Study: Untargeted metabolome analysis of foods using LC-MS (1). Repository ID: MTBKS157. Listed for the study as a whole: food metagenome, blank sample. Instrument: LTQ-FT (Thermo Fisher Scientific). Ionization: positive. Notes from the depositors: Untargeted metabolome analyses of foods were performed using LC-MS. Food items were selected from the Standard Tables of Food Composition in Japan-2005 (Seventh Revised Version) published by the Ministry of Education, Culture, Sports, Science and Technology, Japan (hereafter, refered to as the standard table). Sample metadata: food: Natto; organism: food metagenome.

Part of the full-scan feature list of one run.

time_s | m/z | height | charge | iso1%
2120 | 518.277 | 1.6e7 | 2 | 57
2120 | 1035.549 | 4.7e6 | 1 | 54
2120 | 318.202 | 2.1e6 | 1 | 14
2120 | 913.425 | 1.6e6 | - | -
2120 | 457.216 | 1.4e6 | 2 | 52
2124 | 295.165 | 7.5e6 | 1 | 14
2124 | 360.213 | 3.9e6 | 1 | 19
2132 | 671.372 | 9.3e6 | 1 | 30
2132 | 263.142 | 3.2e6 | - | -
2132 | 575.300 | 2.8e6 | 2 | 65
2136 | 500.308 | 1.0e8 | 1 | 27
2136 | 999.609 | 1.3e7 | 1 | 55
2140 | 417.271 | 2.3e6 | - | -
2140 | 435.224 | 2.3e6 | - | -
2140 | 819.373 | 1.9e6 | 1 | 41
2140 | 1033.446 | 1.7e6 | 1 | 60
2140 | 1037.440 | 1.3e6 | 1 | 39
2144 | 393.237 | 3.8e6 | 2 | 43
2144 | 425.234 | 2.9e6 | 2 | 50
2144 | 329.149 | 2.2e6 | - | -
2144 | 947.432 | 2.1e6 | - | -
2144 | 359.229 | 1.9e6 | - | -
2148 | 615.336 | 4.8e6 | 1 | 44
2148 | 288.192 | 4.7e6 | 1 | 15
2148 | 487.933 | 4.2e6 | 3 | 100
2148 | 731.397 | 3.0e6 | 2 | 67
2148 | 743.427 | 1.6e6 | - | -
2152 | 683.371 | 5.3e6 | 1 | 39
2152 | 602.313 | 3.4e6 | - | -
2152 | 561.289 | 2.2e6 | 1 | 32
2156 | 1122.494 | 2.8e6 | 1 | 66
2156 | 276.134 | 2.5e6 | - | -
2156 | 646.295 | 2.0e6 | 1 | 36
2160 | 351.175 | 3.8e6 | 2 | 40
2160 | 701.344 | 2.3e6 | - | -
2160 | 377.182 | 2.0e6 | - | -
2163 | 302.207 | 3.6e6 | 1 | 13
2163 | 491.225 | 3.6e6 | 1 | 27
2163 | 449.203 | 3.5e6 | 1 | 24
2163 | 346.197 | 1.8e6 | 1 | 19
2163 | 605.266 | 1.7e6 | 1 | 32
2163 | 403.219 | 1.5e6 | - | -
2167 | 265.154 | 5.3e6 | - | -
2167 | 445.265 | 1.9e6 | 1 | 23
2167 | 474.257 | 1.6e6 | - | -
2171 | 392.218 | 3.0e6 | - | -
2171 | 698.862 | 1.4e6 | - | -
2175 | 555.350 | 5.0e6 | 1 | 28
2175 | 508.751 | 2.5e6 | 2 | 52
2175 | 334.140 | 2.0e6 | 1 | 19
2175 | 392.182 | 1.6e6 | 1 | 19
2175 | 360.213 | 1.5e6 | - | -
2175 | 976.423 | 1.4e6 | - | -
2175 | 1016.496 | 1.4e6 | 1 | 56
2179 | 532.262 | 1.5e6 | - | -
2182 | 537.269 | 1.8e6 | - | -
2186 | 245.186 | 3.7e7 | 1 | 13
2186 | 489.365 | 8.8e6 | 1 | 28
2186 | 568.800 | 2.3e6 | 2 | 76
2189 | 536.308 | 2.9e6 | - | -
2189 | 571.345 | 2.3e6 | - | -
2189 | 332.217 | 1.4e6 | - | -
2192 | 525.293 | 1.3e6 | 2 | 47
2192 | 296.694 | 1.3e6 | - | -
2200 | 334.176 | 5.7e6 | - | -
2200 | 774.292 | 5.3e6 | 1 | 41
2200 | 1017.479 | 3.6e6 | 1 | 55
2200 | 699.355 | 3.0e6 | 2 | 68
2200 | 734.337 | 2.1e6 | - | -
2200 | 657.362 | 1.9e6 | - | -
2200 | 786.391 | 1.3e6 | 1 | 46
2204 | 670.377 | 2.0e7 | 1 | 35
2204 | 509.243 | 7.4e6 | 2 | 53
2204 | 543.313 | 1.9e6 | - | -
2208 | 589.321 | 3.4e6 | 1 | 29
2208 | 1234.583 | 1.9e6 | 1 | 58
2208 | 789.864 | 1.5e6 | 2 | 106
2208 | 617.794 | 1.4e6 | 2 | 51
2208 | 403.198 | 1.3e6 | - | -
2212 | 431.286 | 2.0e6 | - | -
2212 | 360.212 | 1.9e6 | - | -
2212 | 553.335 | 1.5e6 | - | -
2216 | 656.361 | 8.8e6 | - | -
2216 | 532.297 | 5.3e6 | - | -
2216 | 557.366 | 5.1e6 | 1 | 28
2216 | 696.321 | 1.9e6 | 1 | 30
2220 | 621.324 | 1.4e6 | - | -
2224 | 463.219 | 5.3e6 | 1 | 27
2224 | 1051.459 | 2.5e6 | 1 | 53
2224 | 458.298 | 2.4e6 | 1 | 22
2224 | 540.273 | 1.5e6 | 2 | 57
2232 | 445.302 | 3.6e6 | 1 | 24
2232 | 359.229 | 2.0e6 | - | -
2232 | 408.213 | 1.4e6 | - | -
2235 | 399.260 | 8.1e6 | 1 | 20
2235 | 975.443 | 1.6e6 | 1 | 44
2239 | 657.345 | 2.5e7 | 1 | 35
2239 | 458.193 | 1.5e6 | 1 | 26
2239 | 475.277 | 1.4e6 | - | -
2243 | 679.368 | 2.0e6 | - | -
2247 | 423.224 | 1.7e6 | - | -
2247 | 557.331 | 1.5e6 | - | -
2251 | 352.187 | 3.4e6 | 1 | 20
2251 | 839.377 | 1.5e6 | 1 | 38
2259 | 245.186 | 3.8e7 | 1 | 13
2259 | 489.365 | 1.0e7 | 1 | 26
2259 | 798.420 | 2.4e6 | 1 | 49
2262 | 633.360 | 6.5e6 | 1 | 33
2266 | 688.388 | 3.3e6 | 1 | 32
2274 | 479.286 | 4.0e6 | 1 | 26
2274 | 551.812 | 2.6e6 | 2 | 55
2282 | 1047.522 | 2.6e6 | 1 | 56
2282 | 322.176 | 1.4e6 | - | -
2286 | 570.349 | 6.1e6 | - | -
2286 | 603.299 | 4.6e6 | 1 | 27
2286 | 535.796 | 3.6e6 | 2 | 50
2286 | 623.305 | 2.6e6 | 1 | 39
2290 | 631.841 | 2.2e7 | 2 | 65
2290 | 566.282 | 3.3e6 | 1 | 36
2290 | 1262.684 | 1.3e6 | - | -
2295 | 569.366 | 7.9e6 | - | -
2295 | 780.395 | 3.6e6 | - | -
2295 | 559.310 | 1.7e6 | 1 | 48
2295 | 431.250 | 1.5e6 | - | -
2295 | 458.297 | 1.4e6 | - | -
2299 | 528.339 | 3.4e6 | - | -
2303 | 359.229 | 4.3e6 | - | -
2303 | 1057.520 | 3.3e6 | 1 | 54
2303 | 775.422 | 1.9e6 | - | -
2303 | 269.655 | 1.3e6 | - | -
2311 | 720.865 | 1.5e6 | - | -
2315 | 580.262 | 1.6e7 | 1 | 30
2315 | 445.266 | 1.8e6 | - | -
2315 | 669.325 | 1.7e6 | 1 | 33
2319 | 585.361 | 6.1e6 | 1 | 34
2319 | 780.890 | 3.6e6 | 2 | 80
2323 | 408.249 | 4.3e6 | 1 | 22
2323 | 515.214 | 2.4e6 | 1 | 32
2327 | 442.197 | 4.2e6 | 1 | 30
2327 | 1088.451 | 1.7e6 | 1 | 53
2331 | 330.239 | 6.6e6 | 1 | 15
2331 | 659.471 | 2.0e6 | - | -
2331 | 704.362 | 2.0e6 | 1 | 37
2331 | 717.395 | 1.8e6 | 1 | 41
2331 | 575.299 | 1.6e6 | 1 | 35
2331 | 555.285 | 1.3e6 | 2 | 54
2335 | 373.245 | 2.0e6 | - | -
2339 | 416.181 | 3.1e6 | 1 | 22
2339 | 1265.542 | 2.7e6 | 1 | 62
2339 | 459.774 | 2.2e6 | 2 | 49
2339 | 443.743 | 1.3e6 | 2 | 47
2343 | 332.218 | 5.8e6 | 1 | 17
2343 | 393.213 | 3.8e6 | - | -
2347 | 898.490 | 3.0e6 | 1 | 47
2347 | 1081.506 | 1.7e6 | - | -
2347 | 302.207 | 1.6e6 | - | -
2351 | 829.431 | 5.9e6 | 1 | 43
2351 | 776.405 | 2.5e6 | - | -
2351 | 542.319 | 1.9e6 | - | -
2355 | 682.365 | 4.4e6 | 2 | 69
2355 | 980.458 | 1.7e6 | 1 | 40
2355 | 360.213 | 1.3e6 | - | -
2360 | 316.223 | 9.5e6 | 1 | 16
2360 | 599.377 | 3.0e6 | 1 | 30
2360 | 469.208 | 2.8e6 | 1 | 25
2360 | 591.314 | 2.5e6 | 1 | 35
2360 | 631.440 | 2.1e6 | - | -
2360 | 670.415 | 1.6e6 | 1 | 41
2363 | 789.415 | 5.5e6 | 1 | 44
2363 | 659.400 | 4.4e6 | 1 | 34
2363 | 1004.472 | 1.4e6 | 1 | 51
2367 | 566.320 | 3.3e6 | 1 | 38
2367 | 301.212 | 2.6e6 | - | -
2367 | 1220.582 | 2.3e6 | - | -
2367 | 401.276 | 1.9e6 | 1 | 19
2367 | 492.283 | 1.7e6 | 1 | 24
2367 | 394.198 | 1.5e6 | - | -
2371 | 346.233 | 2.1e7 | 1 | 16
2371 | 279.170 | 1.8e7 | 1 | 16
2371 | 624.398 | 3.8e6 | 1 | 37
2371 | 691.462 | 3.2e6 | 1 | 34
2371 | 557.333 | 1.3e6 | - | -
2374 | 621.805 | 1.7e6 | 2 | 70
2378 | 647.324 | 1.6e6 | 1 | 30
2382 | 336.138 | 6.2e6 | 1 | 18
2386 | 428.218 | 5.0e6 | 1 | 24
2386 | 332.218 | 2.8e6 | 1 | 19
2386 | 564.271 | 2.6e6 | 2 | 58
2386 | 1035.474 | 1.5e6 | - | -
2386 | 380.181 | 1.5e6 | - | -
2386 | 344.255 | 1.4e6 | - | -
2386 | 784.457 | 1.3e6 | - | -
2386 | 302.207 | 1.3e6 | - | -
2390 | 964.438 | 4.0e6 | 1 | 53
2390 | 433.245 | 2.7e6 | 1 | 23
2394 | 514.324 | 4.7e6 | 1 | 26
2394 | 374.229 | 3.6e6 | - | -
2394 | 699.357 | 2.1e6 | 2 | 82
2394 | 579.173 | 1.4e6 | - | -
2398 | 873.364 | 7.8e6 | 1 | 50
